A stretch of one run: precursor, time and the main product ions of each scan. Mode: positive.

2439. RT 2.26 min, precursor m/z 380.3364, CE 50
|| Mass || rel. int. ||
|| 368.8488 || 100.0 ||
|| 147.2301 || 96.4 ||
|| 74.2164 || 88.4 ||
|| 64.9591 || 83.0 ||
|| 54.6533 || 99.1 ||
|| 52.9713 || 94.1 ||

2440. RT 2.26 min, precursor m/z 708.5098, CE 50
|| Mass || rel. int. ||
|| 551.3266 || 97.4 ||
|| 495.2690 || 93.4 ||
|| 439.2010 || 62.3 ||
|| 383.1368 || 81.3 ||
|| 327.0780 || 100.0 ||
|| 117.9257 || 38.5 ||
|| 113.9806 || 32.9 ||
|| 85.9726 || 33.2 ||

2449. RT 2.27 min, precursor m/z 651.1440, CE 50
|| Mass || rel. int. ||
|| 651.1497 || 27.8 ||
|| 615.1692 || 100.0 ||
|| 557.1639 || 45.4 ||
|| 542.1410 || 36.6 ||
|| 498.1495 || 37.5 ||
|| 497.1433 || 56.8 ||
|| 483.1276 || 49.3 ||
|| 482.1185 || 39.3 ||
|| 481.1208 || 14.0 ||
|| 462.3254 || 14.2 ||
|| 268.1150 || 14.1 ||
|| 200.0602 || 14.9 ||
|| 95.0119 || 14.2 ||
|| 76.0981 || 11.5 ||

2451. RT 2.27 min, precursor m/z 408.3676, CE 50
|| Mass || rel. int. ||
|| 328.9176 || 95.1 ||
|| 250.0870 || 94.0 ||
|| 181.3979 || 100.0 ||
|| 127.6346 || 84.7 ||
|| 116.8921 || 96.6 ||
|| 81.2635 || 96.6 ||
|| 54.8558 || 88.2 ||

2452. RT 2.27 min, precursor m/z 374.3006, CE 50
|| Mass || rel. int. ||
|| 99.8937 || 91.1 ||
|| 84.4389 || 92.9 ||
|| 80.7757 || 100.0 ||

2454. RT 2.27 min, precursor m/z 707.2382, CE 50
|| Mass || rel. int. ||
|| 256.7772 || 83.1 ||
|| 222.8708 || 85.5 ||
|| 170.2406 || 100.0 ||
|| 149.6896 || 79.9 ||
|| 144.0302 || 77.0 ||

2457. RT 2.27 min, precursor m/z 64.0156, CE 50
|| Mass || rel. int. ||
|| 61.2712 || 86.0 ||
|| 50.4367 || 84.2 ||
|| 49.6744 || 94.5 ||
|| 40.6564 || 100.0 ||

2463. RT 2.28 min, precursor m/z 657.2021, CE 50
|| Mass || rel. int. ||
|| 654.9657 || 81.7 ||
|| 439.1799 || 87.2 ||
|| 364.5630 || 89.0 ||
|| 203.9973 || 95.3 ||
|| 111.4065 || 97.7 ||
|| 85.3665 || 81.5 ||
|| 81.2138 || 100.0 ||
|| 72.3539 || 83.4 ||
|| 70.4361 || 83.1 ||

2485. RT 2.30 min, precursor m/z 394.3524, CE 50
|| Mass || rel. int. ||
|| 257.2134 || 72.5 ||
|| 223.3312 || 66.7 ||
|| 215.6008 || 72.5 ||
|| 127.7544 || 78.1 ||
|| 119.7112 || 100.0 ||
|| 102.7857 || 78.3 ||
|| 68.7880 || 83.5 ||

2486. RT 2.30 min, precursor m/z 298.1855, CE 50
|| Mass || rel. int. ||
|| 133.6474 || 86.0 ||
|| 112.3881 || 100.0 ||
|| 105.0122 || 83.1 ||
|| 79.3975 || 84.8 ||
|| 72.2969 || 90.3 ||
|| 57.2652 || 94.2 ||

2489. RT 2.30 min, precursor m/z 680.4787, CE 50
|| Mass || rel. int. ||
|| 567.5975 || 100.0 ||
|| 498.3264 || 100.0 ||

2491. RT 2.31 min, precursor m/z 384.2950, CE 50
|| Mass || rel. int. ||
|| 178.0084 || 89.5 ||
|| 115.7184 || 99.2 ||
|| 111.1850 || 81.9 ||
|| 79.4746 || 91.2 ||
|| 59.0495 || 100.0 ||
|| 54.5094 || 79.0 ||
|| 52.1364 || 91.5 ||
|| 51.8623 || 80.2 ||

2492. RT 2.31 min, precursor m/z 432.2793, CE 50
|| Mass || rel. int. ||
|| 427.9297 || 100.0 ||
|| 178.6605 || 69.4 ||
|| 165.7114 || 70.4 ||
|| 160.3355 || 65.4 ||
|| 55.5357 || 68.2 ||

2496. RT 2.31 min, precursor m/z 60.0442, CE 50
|| Mass || rel. int. ||
|| 60.0443 || 100.0 ||
|| 43.0178 || 36.9 ||

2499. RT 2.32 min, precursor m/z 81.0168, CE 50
|| Mass || rel. int. ||
|| 81.0169 || 100.0 ||
|| 65.9936 || 19.9 ||
|| 64.0141 || 6.1 ||
|| 63.0065 || 11.4 ||
|| 54.9355 || 5.3 ||

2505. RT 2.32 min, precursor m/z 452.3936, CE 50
|| Mass || rel. int. ||
|| 393.9818 || 76.0 ||
|| 292.6412 || 77.0 ||
|| 185.9064 || 100.0 ||
|| 127.5082 || 78.2 ||
|| 89.0602 || 98.9 ||
|| 75.6111 || 67.1 ||
|| 68.5257 || 70.9 ||

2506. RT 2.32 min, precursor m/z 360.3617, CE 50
|| Mass || rel. int. ||
|| 360.3644 || 57.9 ||
|| 91.0544 || 100.0 ||
|| 72.9858 || 26.3 ||
|| 58.0651 || 57.9 ||
|| 54.0791 || 26.9 ||

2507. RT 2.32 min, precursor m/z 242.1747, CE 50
|| Mass || rel. int. ||
|| 242.1779 || 100.0 ||
|| 131.8378 || 85.0 ||
|| 109.9441 || 97.8 ||
|| 78.3615 || 78.5 ||
|| 59.4341 || 81.2 ||

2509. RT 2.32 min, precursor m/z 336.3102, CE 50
|| Mass || rel. int. ||
|| 238.0886 || 97.0 ||
|| 80.1502 || 100.0 ||
|| 69.5132 || 98.2 ||

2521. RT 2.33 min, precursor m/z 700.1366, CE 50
|| Mass || rel. int. ||
|| 558.7218 || 100.0 ||
|| 443.5851 || 95.0 ||
|| 381.0087 || 97.2 ||
|| 131.0414 || 97.5 ||
|| 88.3767 || 94.7 ||
|| 81.7905 || 96.9 ||

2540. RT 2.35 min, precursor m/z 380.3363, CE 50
|| Mass || rel. int. ||
|| 176.3077 || 73.7 ||
|| 153.5444 || 82.5 ||
|| 153.4005 || 81.1 ||
|| 89.0596 || 100.0 ||
|| 58.0023 || 80.0 ||
|| 52.2798 || 81.4 ||

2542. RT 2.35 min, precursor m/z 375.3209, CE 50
|| Mass || rel. int. ||
|| 228.4207 || 97.8 ||
|| 221.9590 || 78.5 ||
|| 122.5706 || 79.5 ||
|| 56.1555 || 100.0 ||

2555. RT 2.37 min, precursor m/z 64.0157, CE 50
|| Mass || rel. int. ||
|| 53.6795 || 100.0 ||
|| 52.9287 || 98.8 ||
|| 41.5624 || 96.7 ||
|| 41.2016 || 85.9 ||

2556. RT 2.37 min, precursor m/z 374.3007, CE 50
|| Mass || rel. int. ||
|| 319.8181 || 100.0 ||
|| 262.7741 || 94.2 ||
|| 180.9233 || 91.1 ||
|| 113.8994 || 96.1 ||

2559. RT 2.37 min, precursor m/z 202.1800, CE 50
|| Mass || rel. int. ||
|| 202.1783 || 86.5 ||
|| 102.0910 || 100.0 ||
|| 94.1146 || 58.7 ||
|| 56.8913 || 61.4 ||

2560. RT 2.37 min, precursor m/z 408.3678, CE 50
|| Mass || rel. int. ||
|| 366.7042 || 97.9 ||
|| 156.1829 || 94.0 ||
|| 140.4348 || 97.2 ||
|| 120.0388 || 98.8 ||
|| 106.1737 || 97.1 ||
|| 83.8300 || 96.6 ||
|| 62.6137 || 100.0 ||
|| 59.8495 || 94.9 ||

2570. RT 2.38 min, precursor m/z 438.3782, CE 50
|| Mass || rel. int. ||
|| 369.8260 || 71.5 ||
|| 259.9217 || 77.8 ||
|| 142.6193 || 69.9 ||
|| 129.6466 || 71.8 ||
|| 89.0597 || 100.0 ||
|| 73.3336 || 70.9 ||

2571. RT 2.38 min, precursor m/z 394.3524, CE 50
|| Mass || rel. int. ||
|| 394.3486 || 100.0 ||
|| 337.2581 || 39.8 ||
|| 133.0847 || 47.7 ||
|| 84.0211 || 37.6 ||
|| 52.9066 || 36.0 ||

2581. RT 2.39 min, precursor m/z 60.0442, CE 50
|| Mass || rel. int. ||
|| 60.0443 || 100.0 ||
|| 43.0178 || 35.4 ||
|| 42.0338 || 1.5 ||

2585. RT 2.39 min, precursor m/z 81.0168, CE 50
|| Mass || rel. int. ||
|| 81.0169 || 100.0 ||
|| 67.8832 || 6.7 ||
|| 65.9934 || 32.0 ||
|| 63.0062 || 10.3 ||

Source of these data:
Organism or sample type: Homo sapiens (uninfected)
Instrument: Thermo Orbitrap Exploris 240
Dose: 41 µM
Material: red blood cells
Time: 12 h
Health: uninfected
Sample: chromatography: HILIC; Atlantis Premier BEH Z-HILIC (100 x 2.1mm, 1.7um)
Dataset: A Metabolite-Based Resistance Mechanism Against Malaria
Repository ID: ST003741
